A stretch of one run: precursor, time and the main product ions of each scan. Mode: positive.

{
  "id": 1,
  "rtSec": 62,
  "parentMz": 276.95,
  "productMz": [198.93,134.94,194.91,216.94,200.93,234.95,162.94,199.93,116.93,229.44,165.91,189.94,196.91,180.92,235.95,258.54,180.95,163.41,261.94,140.91,182.94,175.40],
  "intensity": [100,41,32,31,30,28,27,24,23,21,20,20,19,17,17,17,17,16,16,16,16,15]
}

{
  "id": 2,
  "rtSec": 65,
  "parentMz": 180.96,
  "productMz": [120.95,152.95,122.95,116.93,134.94,115.86,102.36,140.95,150.96,99.98,138.96,60.24,139.96,58.56,64.42,156.97,164.87,105.07,97.99,135.92,148.96,73.86],
  "intensity": [100,75,64,52,36,34,31,31,29,28,28,28,28,27,27,27,27,26,25,25,25,24]
}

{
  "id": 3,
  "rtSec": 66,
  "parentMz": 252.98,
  "productMz": [198.93,216.94,234.95,196.95,230.93,217.94,140.91,208.93,200.93,138.96,174.97,180.92,186.41,208.78,214.93,212.92,149.91,155.93,202.95,62.69,140.93,183.94],
  "intensity": [100,27,24,8,8,8,7,7,7,6,6,6,6,6,5,5,5,5,5,4,4,4]
}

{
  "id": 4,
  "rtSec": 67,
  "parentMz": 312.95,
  "productMz": [258.90,276.91,294.91,185.90,176.90,285.17,277.90,286.90,152.95,261.89,91.92,282.42,246.90,301.90,211.11,215.89,200.91,178.32,184.92,267.16,202.93,259.90],
  "intensity": [100,89,72,45,42,41,35,34,32,32,29,29,29,28,28,28,27,27,27,27,26,26]
}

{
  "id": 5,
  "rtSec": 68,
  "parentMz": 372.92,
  "productMz": [346.87,336.87,354.89,318.86,320.85,337.87,239.13,313.90,338.86,356.88,181.98,256.24,207.93,281.84,199.76,174.96,225.39,234.90,319.01,358.36,320.64,257.03],
  "intensity": [100,72,69,64,60,46,45,44,44,44,43,40,38,38,36,35,35,35,35,35,34,33]
}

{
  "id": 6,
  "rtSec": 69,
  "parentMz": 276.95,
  "productMz": [198.93,216.95,134.94,234.95,212.93,199.93,195.91,199.90,200.94,144.91,196.90,186.93,116.93,135.94,66.01,216.91,239.13,53.40,147.05,177.91,276.90,125.94],
  "intensity": [100,74,72,59,41,40,35,29,28,28,27,25,24,24,23,23,23,23,23,23,23,22]
}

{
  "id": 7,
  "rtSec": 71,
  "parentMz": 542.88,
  "productMz": [386.48,410.85,428.84,332.87,453.95,352.88,290.89,454.79,199.06,428.88,368.47,331.84,392.83,135.01,381.85,503.87,377.50,484.84,491.73,353.88,398.58,414.83],
  "intensity": [100,86,74,68,67,62,55,54,52,52,50,50,48,46,46,46,45,45,45,43,43,43]
}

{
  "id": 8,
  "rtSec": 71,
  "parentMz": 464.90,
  "productMz": [428.84,388.84,332.87,370.89,314.86,328.89,353.83,351.09,352.88,321.13,302.82,363.85,372.89,286.18,341.37,290.90,426.81,333.88,371.80,256.37,368.01,342.38],
  "intensity": [100,94,77,71,60,58,58,55,55,50,50,50,50,49,49,48,48,47,47,46,46,45]
}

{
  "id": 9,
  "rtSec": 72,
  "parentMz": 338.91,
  "productMz": [313.20,295.20,224.44,225.91,290.90,315.91,224.91,254.89,250.91,276.37,321.89,233.89,264.39,265.90,261.08,243.93,290.17,299.93,244.93,281.90,291.04,287.88],
  "intensity": [100,89,84,73,68,68,66,56,54,54,54,51,49,49,48,47,47,46,45,45,45,44]
}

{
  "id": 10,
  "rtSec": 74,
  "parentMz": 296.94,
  "productMz": [198.93,234.96,203.92,212.92,140.91,190.93,260.91,204.88,269.93,242.90,251.91,131.00,215.88,222.92,104.11,178.11,207.38,116.93,154.48,160.98,200.93,227.09],
  "intensity": [100,95,64,64,57,56,45,45,45,44,41,41,41,41,40,40,40,39,39,38,38,38]
}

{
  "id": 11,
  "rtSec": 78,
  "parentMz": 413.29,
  "productMz": [300.85,244.87,282.87,342.87,316.84,329.91,350.88,307.88,380.85,341.24,288.96,185.90,290.90,321.82,155.35,253.16,289.38,299.91,302.97,62.19,318.86,372.91],
  "intensity": [100,92,84,80,79,77,73,72,70,63,62,61,61,60,58,57,56,56,56,54,54,54]
}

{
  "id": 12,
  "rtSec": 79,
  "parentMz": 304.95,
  "productMz": [227.89,237.87,245.90,233.91,218.90,194.91,234.94,165.60,238.88,177.89,189.95,227.93,215.89,191.10,198.90,204.94,199.85,131.05,270.96,208.16,229.41,265.90],
  "intensity": [100,67,66,53,44,41,37,35,34,34,34,34,30,30,30,29,28,27,27,27,27,27]
}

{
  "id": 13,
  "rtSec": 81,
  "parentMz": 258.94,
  "productMz": [200.93,198.93,212.92,236.95,194.91,234.96,208.43,218.93,133.98,140.93,216.93,85.85,184.34,120.96,146.93,152.93,180.31,216.95,195.41,87.56,126.44,143.94],
  "intensity": [100,99,65,58,57,57,43,41,39,37,36,35,35,34,34,34,34,34,32,31,31,31]
}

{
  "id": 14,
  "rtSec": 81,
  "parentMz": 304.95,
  "productMz": [227.88,195.92,237.88,238.89,255.80,245.89,110.42,179.90,281.90,270.42,291.89,209.88,233.93,247.89,184.41,231.89,248.37,66.59,224.91,210.87,263.90,55.66],
  "intensity": [100,55,47,41,39,36,36,36,34,34,34,31,31,31,31,30,30,29,29,29,29,28]
}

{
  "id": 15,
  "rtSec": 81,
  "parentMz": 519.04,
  "productMz": [498.48,498.50,442.47,461.18,425.86,451.47,430.63,329.46,424.28,498.49,367.14,417.83,424.71,482.85,451.86,489.48,338.82,480.47,372.94,320.87,407.38,407.94],
  "intensity": [100,81,53,52,47,37,35,33,33,33,33,31,31,31,30,30,30,30,29,29,29,29]
}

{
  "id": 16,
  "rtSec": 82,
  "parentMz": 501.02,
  "productMz": [350.88,330.91,353.47,386.85,424.19,442.89,225.17,380.85,391.33,463.81,464.33,434.32,462.85,340.91,273.87,265.06,311.87,412.77,420.35,334.93,387.62,387.86],
  "intensity": [100,71,63,60,58,57,56,56,56,56,56,55,54,53,52,51,51,51,51,50,50,50]
}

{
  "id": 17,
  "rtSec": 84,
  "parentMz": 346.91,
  "productMz": [224.89,230.93,290.91,292.94,246.39,254.03,267.36,102.14,154.69,243.92,206.42,252.89,269.86,215.89,214.89,172.94,212.91,250.38,254.90,216.39,255.53,209.27],
  "intensity": [100,77,72,72,71,71,71,70,70,69,67,67,67,66,64,63,63,63,63,62,62,61]
}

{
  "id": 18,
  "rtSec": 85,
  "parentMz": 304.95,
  "productMz": [237.88,215.89,245.90,194.91,263.91,227.89,249.90,183.92,218.40,263.95,198.94,238.41,246.90,289.89,207.90,172.41,242.91,230.94,237.93,168.07,229.90,158.45],
  "intensity": [100,71,69,55,55,44,43,42,40,39,38,38,37,37,36,35,35,35,35,34,34,33]
}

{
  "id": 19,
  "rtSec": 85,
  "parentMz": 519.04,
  "productMz": [498.49,451.50,488.48,404.52,480.49,507.49,395.47,417.82,442.50,499.00,390.50,427.35,358.40,386.49,424.48,431.20,442.27,482.83,313.21,397.84,339.49,454.18],
  "intensity": [100,64,40,37,36,36,35,34,34,34,33,33,32,32,32,32,32,32,30,30,29,29]
}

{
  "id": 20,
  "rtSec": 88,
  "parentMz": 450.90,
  "productMz": [396.84,334.88,414.88,378.84,327.21,266.89,322.33,345.87,376.86,414.85,379.86,212.93,376.40,296.40,279.88,272.89,285.94,333.81,291.85,323.22,351.36,281.85],
  "intensity": [100,80,80,73,56,56,53,53,53,50,50,47,47,46,45,44,44,44,43,43,43,41]
}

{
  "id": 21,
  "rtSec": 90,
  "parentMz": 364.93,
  "productMz": [315.86,268.17,285.87,305.87,134.95,214.91,316.86,346.39,252.88,294.08,329.87,302.88,235.92,195.40,244.89,239.05,200.94,263.36,276.90,206.43,269.91,303.85],
  "intensity": [100,77,64,63,60,59,59,59,57,57,56,55,54,53,53,52,50,50,50,49,49,49]
}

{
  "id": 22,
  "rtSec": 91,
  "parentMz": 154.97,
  "productMz": [116.93,106.96,124.97,97.96,133.98,88.95,116.98,138.95,115.97,134.94,142.99,117.93,120.95,116.47,106.99,107.46,118.94,152.95,145.13,89.45,110.08,49.65],
  "intensity": [100,92,70,50,48,44,32,32,29,29,29,24,22,17,16,16,16,15,14,14,14,14]
}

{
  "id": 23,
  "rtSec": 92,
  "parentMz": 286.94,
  "productMz": [237.88,226.93,205.89,157.93,124.97,153.91,261.90,262.54,209.95,239.09,227.89,176.43,229.96,208.90,128.57,97.99,110.12,213.93,234.39,212.92,245.89,225.88],
  "intensity": [100,57,43,42,40,40,40,40,39,39,38,37,36,36,35,34,34,34,34,33,33,32]
}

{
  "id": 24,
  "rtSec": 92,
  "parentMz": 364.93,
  "productMz": [287.94,300.88,262.88,274.35,280.88,286.35,315.87,277.43,333.40,333.89,253.89,297.39,323.27,315.72,92.38,276.87,261.88,325.88,208.93,257.86,303.19,315.90],
  "intensity": [100,65,63,59,59,59,59,58,55,53,52,52,51,50,50,50,49,49,47,47,47,46]
}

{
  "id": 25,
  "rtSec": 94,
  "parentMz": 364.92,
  "productMz": [305.86,315.85,282.88,289.40,300.36,215.40,305.51,254.88,234.86,272.88,279.89,205.92,306.39,212.94,191.38,351.87,246.52,288.89,321.89,339.22,230.04,273.84],
  "intensity": [100,83,76,68,67,65,64,62,61,61,61,60,58,57,55,55,54,54,54,54,53,53]
}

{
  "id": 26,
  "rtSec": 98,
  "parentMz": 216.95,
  "productMz": [198.93,164.93,134.94,165.02,216.94,134.95,117.96,156.93,109.71,110.92,196.91,83.83,179.94,135.94,180.98,193.94,155.92,161.00,179.99,88.95,174.99,138.96],
  "intensity": [100,58,30,25,25,24,23,23,21,21,21,20,20,20,20,20,20,20,20,19,19,19]
}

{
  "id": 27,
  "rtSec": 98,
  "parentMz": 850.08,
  "productMz": [807.99,625.07,657.71,751.46,808.07,353.91,465.41,699.96,649.71,809.02,785.68,850.08,616.73,631.69,753.70,767.64,672.08,785.63,805.62,775.81,850.02,250.04],
  "intensity": [100,42,40,36,34,33,31,31,30,29,26,22,22,21,21,21,19,18,15,13,12,11]
}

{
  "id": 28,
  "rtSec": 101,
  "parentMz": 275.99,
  "productMz": [198.93,216.94,234.95,200.93,199.94,177.91,116.93,134.94,194.91,217.94,186.93,162.94,154.95,210.92,212.92,51.35,89.09,134.07,199.93,244.43,217.39,217.91],
  "intensity": [100,58,44,33,30,28,28,25,23,22,20,19,18,17,16,16,16,16,16,16,16,15]
}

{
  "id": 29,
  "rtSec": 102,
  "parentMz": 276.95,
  "productMz": [198.93,216.94,134.94,234.96,180.92,220.41,116.93,199.93,217.95,152.95,123.62,92.31,215.89,254.97,58.85,260.91,198.64,99.33,186.91,223.91,250.88,124.23],
  "intensity": [100,54,49,46,41,36,32,25,21,21,19,19,19,18,18,18,17,17,17,17,17,17]
}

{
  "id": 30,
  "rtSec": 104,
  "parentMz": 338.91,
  "productMz": [224.91,254.87,290.90,313.21,293.17,231.90,233.13,258.31,222.42,295.93,304.92,232.45,290.93,292.41,244.93,278.90,260.92,312.93,321.93,216.88,299.89,304.96],
  "intensity": [100,91,71,64,62,59,54,54,53,52,50,49,49,49,48,48,47,47,47,46,46,46]
}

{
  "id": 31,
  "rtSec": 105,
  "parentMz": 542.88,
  "productMz": [428.85,392.85,429.85,339.48,430.85,386.47,498.50,434.50,315.85,401.37,410.84,447.45,367.48,338.87,358.85,368.48,407.13,206.91,312.47,453.30,135.00,373.32],
  "intensity": [100,72,62,60,57,55,52,48,46,45,45,45,42,41,41,40,38,37,37,37,36,36]
}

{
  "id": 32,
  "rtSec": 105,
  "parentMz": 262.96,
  "productMz": [244.94,226.92,204.42,185.90,214.92,245.93,202.96,106.96,194.91,246.94,217.40,198.93,202.40,221.93,125.47,180.96,164.98,215.90,236.90,257.04,97.95,251.90],
  "intensity": [100,63,63,54,47,47,44,42,39,37,37,35,35,34,33,33,32,32,32,31,31,31]
}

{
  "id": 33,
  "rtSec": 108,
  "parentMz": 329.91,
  "productMz": [272.89,263.89,215.91,136.92,209.40,254.87,208.45,281.90,187.43,302.90,252.86,273.39,287.90,255.38,308.91,227.93,235.88,196.91,232.92,263.98,280.90,280.95],
  "intensity": [100,93,69,68,67,64,62,61,60,60,58,58,56,55,55,54,54,53,53,53,53,53]
}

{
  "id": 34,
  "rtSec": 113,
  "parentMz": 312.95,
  "productMz": [276.91,258.90,294.92,290.89,259.90,260.91,286.90,140.92,223.90,283.41,262.93,161.11,245.88,291.94,215.88,217.89,251.92,172.93,269.93,116.92,186.93,225.89],
  "intensity": [100,56,47,33,29,24,19,18,17,17,16,16,16,16,15,15,15,15,15,14,14,14]
}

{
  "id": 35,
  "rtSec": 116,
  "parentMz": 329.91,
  "productMz": [232.90,281.91,290.90,282.39,223.94,251.99,166.94,258.89,289.90,306.90,257.43,293.12,194.96,276.08,136.93,272.90,121.77,243.95,168.01,251.95,262.39,287.99],
  "intensity": [100,94,94,83,68,68,67,66,63,63,62,62,61,61,60,60,59,59,58,58,58,58]
}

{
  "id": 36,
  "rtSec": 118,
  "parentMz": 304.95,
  "productMz": [245.89,227.89,237.88,226.93,234.95,207.39,210.88,229.89,236.88,190.94,243.91,211.37,212.87,212.92,291.90,281.21,263.91,206.89,209.88,239.93,285.19,292.90],
  "intensity": [100,93,59,45,38,36,36,36,32,32,32,31,31,31,31,30,30,29,29,29,29,28]
}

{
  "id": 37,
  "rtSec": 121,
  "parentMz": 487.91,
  "productMz": [428.86,410.84,392.83,350.86,429.85,314.85,332.86,328.85,373.84,320.84,395.49,408.31,244.91,398.49,378.83,398.82,444.87,369.15,386.88,280.26,420.51,406.83],
  "intensity": [100,83,70,55,52,51,47,46,41,41,39,39,39,39,38,38,38,37,37,37,37,36]
}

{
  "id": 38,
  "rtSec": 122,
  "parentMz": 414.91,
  "productMz": [275.86,342.84,314.86,300.89,350.87,284.89,335.84,347.84,270.34,362.30,282.85,311.83,348.87,344.01,261.92,359.20,277.39,340.89,267.92,105.24,262.87,289.88],
  "intensity": [100,97,71,60,58,54,54,54,52,51,50,50,50,50,49,48,46,46,43,42,42,41]
}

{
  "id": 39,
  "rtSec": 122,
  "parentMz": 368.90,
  "productMz": [311.87,318.87,243.88,332.86,282.87,323.23,362.16,314.37,271.39,333.70,260.92,264.86,282.41,349.86,352.86,294.99,350.87,193.93,300.87,336.52,149.13,254.89],
  "intensity": [100,89,85,72,70,67,66,58,57,55,54,54,54,54,54,53,53,51,50,50,50,50]
}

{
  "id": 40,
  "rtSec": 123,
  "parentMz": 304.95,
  "productMz": [227.89,237.89,263.91,198.93,203.92,248.88,223.37,245.90,120.17,212.92,236.90,117.35,224.90,157.04,251.91,181.91,235.87,246.94,286.92,60.41,118.92,200.94],
  "intensity": [100,94,38,33,31,31,30,30,28,27,27,26,26,26,25,25,24,24,24,24,24,24]
}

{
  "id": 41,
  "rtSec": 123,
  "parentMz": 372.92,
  "productMz": [354.89,318.87,346.87,336.88,288.49,282.40,193.94,347.87,270.88,279.35,292.90,254.89,284.38,290.90,286.91,364.85,307.89,293.24,356.85,195.90,236.90,306.40],
  "intensity": [100,86,67,49,34,32,31,31,30,30,28,28,28,27,27,26,26,25,25,24,24,24]
}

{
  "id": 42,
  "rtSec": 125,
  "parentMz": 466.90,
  "productMz": [389.80,379.86,410.84,392.83,370.88,330.39,388.38,327.89,386.81,372.38,311.84,330.91,407.84,321.88,360.98,320.89,348.18,394.84,398.88,166.53,348.86,427.82],
  "intensity": [100,94,85,75,65,60,59,57,57,55,54,53,53,52,52,51,50,50,50,49,48,48]
}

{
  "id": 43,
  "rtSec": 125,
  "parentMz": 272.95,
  "productMz": [198.93,214.92,216.94,234.96,158.93,230.93,233.90,260.92,194.90,206.42,165.42,210.94,176.89,212.91,186.93,208.50,221.91,225.90,173.93,184.97,221.99,243.40],
  "intensity": [100,86,79,62,54,51,49,44,43,32,31,31,30,30,29,29,29,29,29,29,29,28]
}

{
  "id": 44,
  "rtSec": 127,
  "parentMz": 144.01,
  "productMz": [116.93,97.96,106.96,115.97,88.95,98.46,120.90,98.00,124.98,120.94,133.96,136.06,122.93,89.12,134.22,130.47,115.73,127.48],
  "intensity": [100,78,56,39,33,33,31,29,29,27,27,25,22,20,20,14,11,7]
}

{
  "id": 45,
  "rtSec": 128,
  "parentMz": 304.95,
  "productMz": [237.88,263.90,227.89,260.92,245.89,233.90,218.91,222.90,239.88,205.89,156.90,209.90,224.90,208.43,185.94,274.91,195.90,206.91,242.92,249.91,216.40,162.14],
  "intensity": [100,88,74,59,53,51,46,38,36,35,35,35,35,34,32,31,29,29,29,29,27,27]
}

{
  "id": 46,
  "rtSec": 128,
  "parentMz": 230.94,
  "productMz": [212.93,172.93,123.50,170.97,194.91,175.92,213.92,165.92,176.43,140.10,97.95,222.91,207.96,106.96,130.01,116.08,143.01,169.92,183.95,126.99,128.96,184.43],
  "intensity": [100,77,63,61,60,55,54,53,51,50,49,48,47,47,47,46,46,46,46,45,44,44]
}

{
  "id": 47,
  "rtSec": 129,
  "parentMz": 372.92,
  "productMz": [336.87,354.88,356.88,282.41,302.34,262.36,319.86,346.87,203.91,260.84,261.88,328.43,318.86,283.87,254.88,341.87,270.42,273.32,249.40,77.34,352.89,295.81],
  "intensity": [100,96,41,38,37,32,32,32,31,31,30,30,29,29,28,28,27,27,26,26,26,25]
}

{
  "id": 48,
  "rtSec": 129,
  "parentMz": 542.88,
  "productMz": [428.86,410.84,429.84,377.48,414.82,442.99,332.87,480.46,395.52,185.95,368.45,430.87,392.83,330.47,374.33,514.78,457.31,432.48,386.48,360.13,387.53,138.70],
  "intensity": [100,97,68,66,59,58,55,52,50,49,49,48,47,45,45,43,42,42,41,40,40,40]
}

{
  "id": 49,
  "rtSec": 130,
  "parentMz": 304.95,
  "productMz": [227.88,263.90,237.88,245.89,152.96,209.88,194.90,279.42,185.92,212.94,291.88,262.85,206.89,222.96,261.41,287.85,300.40,116.47,254.88,292.90,156.88,234.92],
  "intensity": [100,86,75,67,57,50,47,42,39,38,38,38,37,36,35,35,35,33,33,33,33,33]
}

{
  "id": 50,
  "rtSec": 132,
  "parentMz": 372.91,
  "productMz": [336.87,354.88,318.86,346.87,311.88,355.89,299.36,162.94,239.89,260.92,308.10,282.90,230.37,299.91,180.95,287.36,148.76,306.86,295.06,320.90,354.98,65.70],
  "intensity": [100,46,46,42,39,32,29,27,27,27,25,24,23,23,22,22,21,21,21,20,20,19]
}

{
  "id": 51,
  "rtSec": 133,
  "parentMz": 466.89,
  "productMz": [314.87,316.84,370.45,322.93,120.86,297.35,225.97,334.86,233.90,427.86,441.33,300.53,316.56,428.86,312.84,422.28,387.86,349.88,369.38,263.41,355.87,365.13],
  "intensity": [100,100,64,63,60,60,59,58,57,57,57,55,55,55,54,53,52,51,51,50,50,50]
}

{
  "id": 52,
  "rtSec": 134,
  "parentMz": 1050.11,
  "productMz": [129.05,852.59,95.51,288.43,913.63,130.05,904.35,398.71,89.27,944.03,129.19,130.15,129.54,768.84,813.10,899.75,128.39,944.23,140.32,943.96,945.55,962.77],
  "intensity": [100,16,16,14,14,13,13,12,12,11,10,10,10,9,9,9,8,8,7,7,7,6]
}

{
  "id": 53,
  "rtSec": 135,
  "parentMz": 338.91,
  "productMz": [273.89,276.91,290.90,316.88,242.91,299.91,320.94,224.89,282.91,233.90,246.39,254.87,261.86,262.88,264.38,253.86,269.36,240.93,278.90,268.35,298.92,226.90],
  "intensity": [100,83,82,80,79,66,63,60,60,59,59,59,58,58,58,57,57,56,56,54,54,53]
}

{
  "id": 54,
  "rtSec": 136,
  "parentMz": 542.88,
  "productMz": [392.83,410.84,428.85,498.50,505.26,447.85,515.26,339.99,411.86,330.48,410.80,395.50,313.01,395.47,314.85,315.88,341.96,351.90,441.34,446.87,120.66,384.96],
  "intensity": [100,82,72,71,45,40,40,40,38,37,37,36,35,35,34,34,34,34,34,34,33,32]
}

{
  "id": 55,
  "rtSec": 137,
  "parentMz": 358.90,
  "productMz": [254.88,330.37,256.88,244.94,217.11,302.89,330.88,233.34,321.87,233.90,245.88,224.89,187.91,191.94,251.91,253.90,217.39,302.90,196.90,260.92,225.40,296.35],
  "intensity": [100,68,64,54,52,51,51,50,50,49,49,48,47,47,47,47,45,45,44,44,43,43]
}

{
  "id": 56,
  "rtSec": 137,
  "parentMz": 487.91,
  "productMz": [374.81,410.84,332.87,314.84,428.85,350.89,392.82,282.85,352.33,331.84,334.52,341.87,377.56,394.83,437.83,435.80,217.99,294.39,353.33,295.66,386.83,336.91],
  "intensity": [100,100,93,56,56,52,47,46,43,43,41,41,41,41,40,39,37,37,36,36,36,34]
}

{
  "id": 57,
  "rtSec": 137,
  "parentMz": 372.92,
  "productMz": [354.88,318.87,319.86,336.88,346.88,355.89,356.88,261.90,317.27,347.88,163.98,250.91,313.87,266.39,357.91,230.37,322.83,306.85,170.97,254.10,260.92,273.10],
  "intensity": [100,90,57,51,49,47,41,38,38,38,36,34,34,33,33,32,32,31,31,31,31,31]
}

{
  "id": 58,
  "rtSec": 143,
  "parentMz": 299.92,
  "productMz": [194.91,212.92,269.92,211.10,222.91,251.92,213.93,261.31,233.90,225.97,230.93,270.08,258.91,137.77,232.94,254.87,270.93,281.44,215.89,231.94,299.90,156.88],
  "intensity": [100,68,62,53,53,49,47,45,45,43,40,39,39,37,37,37,37,37,37,37,37,36]
}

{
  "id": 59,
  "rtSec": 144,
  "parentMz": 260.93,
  "productMz": [244.94,106.97,164.97,217.94,115.97,212.92,194.90,199.94,140.92,231.93,200.93,163.94,97.96,197.90,202.39,156.91,223.95,125.00,177.93,155.99,208.44,216.94],
  "intensity": [100,86,83,82,81,69,65,61,54,54,52,50,50,50,49,46,46,46,43,42,42,42]
}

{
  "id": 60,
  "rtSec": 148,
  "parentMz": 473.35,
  "productMz": [473.32,356.84,419.87,349.87,386.94,330.39,412.83,446.30,340.83,392.49,408.00,300.14,368.85,402.81,404.33,348.34,370.04,371.85,231.89,329.87,407.34,469.88],
  "intensity": [100,56,53,50,48,45,45,44,41,41,41,41,41,41,40,39,39,38,37,37,37,37]
}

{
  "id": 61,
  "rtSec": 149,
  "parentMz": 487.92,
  "productMz": [428.87,412.86,314.86,430.85,333.87,429.84,392.83,430.87,410.86,293.40,308.53,396.85,332.87,352.88,390.82,380.81,342.36,448.86,369.88,311.87,231.43,354.93],
  "intensity": [100,60,42,37,36,36,35,35,34,33,32,31,30,30,30,29,29,29,28,28,27,27]
}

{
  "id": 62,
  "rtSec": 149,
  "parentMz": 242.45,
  "productMz": [203.92,97.99,204.41,194.91,161.95,185.91,157.92,169.13,221.92,182.95,116.93,176.90,184.94,198.93,199.07,109.10,219.07,166.96,50.17,81.20,177.45,202.89],
  "intensity": [100,73,41,40,37,37,36,34,34,33,32,32,32,32,32,32,32,31,30,30,30,30]
}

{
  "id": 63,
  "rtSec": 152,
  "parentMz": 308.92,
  "productMz": [229.90,254.88,212.92,231.90,233.91,250.92,261.92,269.93,224.90,246.39,187.93,260.90,232.12,251.92,281.92,270.42,309.14,183.95,212.11,235.90,250.05,197.96],
  "intensity": [100,84,79,79,75,71,64,64,59,56,55,53,52,48,48,47,47,46,46,46,46,45]
}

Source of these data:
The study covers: Acropora yongei, Pocillopora damicornis, Bryopsis, Halimeda
MS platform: maXis
Method: maXis instrument
Title: coral-algae laboratory interaction experiments
